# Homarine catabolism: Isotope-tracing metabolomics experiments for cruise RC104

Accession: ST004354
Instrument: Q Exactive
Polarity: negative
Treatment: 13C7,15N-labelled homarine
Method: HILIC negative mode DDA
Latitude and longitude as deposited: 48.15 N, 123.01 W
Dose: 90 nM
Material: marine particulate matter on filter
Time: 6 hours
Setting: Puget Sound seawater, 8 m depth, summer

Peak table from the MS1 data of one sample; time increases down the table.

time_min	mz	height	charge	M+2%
11.20	160.8412	2.2e6	-	-
11.20	162.8383	2.1e6	-	-
11.20	164.8353	6.8e5	1	10
11.20	209.9486	2.8e5	1	10
11.20	170.8324	2.4e5	-	-
11.20	168.8354	1.5e5	-	-
11.20	172.8294	1.3e5	-	-
11.20	167.8359	1.2e5	-	-
11.22	195.8103	1.1e6	-	-
11.32	115.0025	3.2e5	1	-
11.38	214.0802	1.3e5	-	-
11.47	95.9789	2.3e5	-	-
11.47	88.0392	1.5e5	-	-
11.49	76.9688	2.9e5	-	-
11.52	94.9794	4.8e6	-	-
11.52	172.9571	2.6e5	-	-
11.52	96.9762	1.7e5	-	-
11.54	124.0063	1.3e6	1	5
11.56	81.0446	1.3e5	-	-
11.58	128.0314	2.5e5	-	-
11.58	214.0812	1.2e5	-	-
11.60	107.0351	2.8e5	-	-
11.60	132.0557	1.7e5	-	-
11.69	106.0398	9.5e5	-	-
11.72	165.0185	3.1e5	1	-
11.72	121.0284	1.4e5	1	-
11.85	145.0609	3.9e5	1	-
12.12	214.0809	1.2e5	-	-
12.15	132.9833	1.9e5	-	-
12.18	74.9925	6.8e5	-	-
12.24	214.0810	1.2e5	1	-
12.33	151.0616	3.4e5	-	-
12.35	214.0481	1.6e5	-	-
12.38	61.9871	2.2e6	-	-
12.38	104.0341	1.5e5	-	-
12.38	202.0029	1.4e5	-	-
12.38	61.0005	1.4e5	-	-
12.40	146.0449	2.9e6	1	1
12.40	152.0587	5.4e5	-	-
12.40	102.0548	3.3e5	1	-
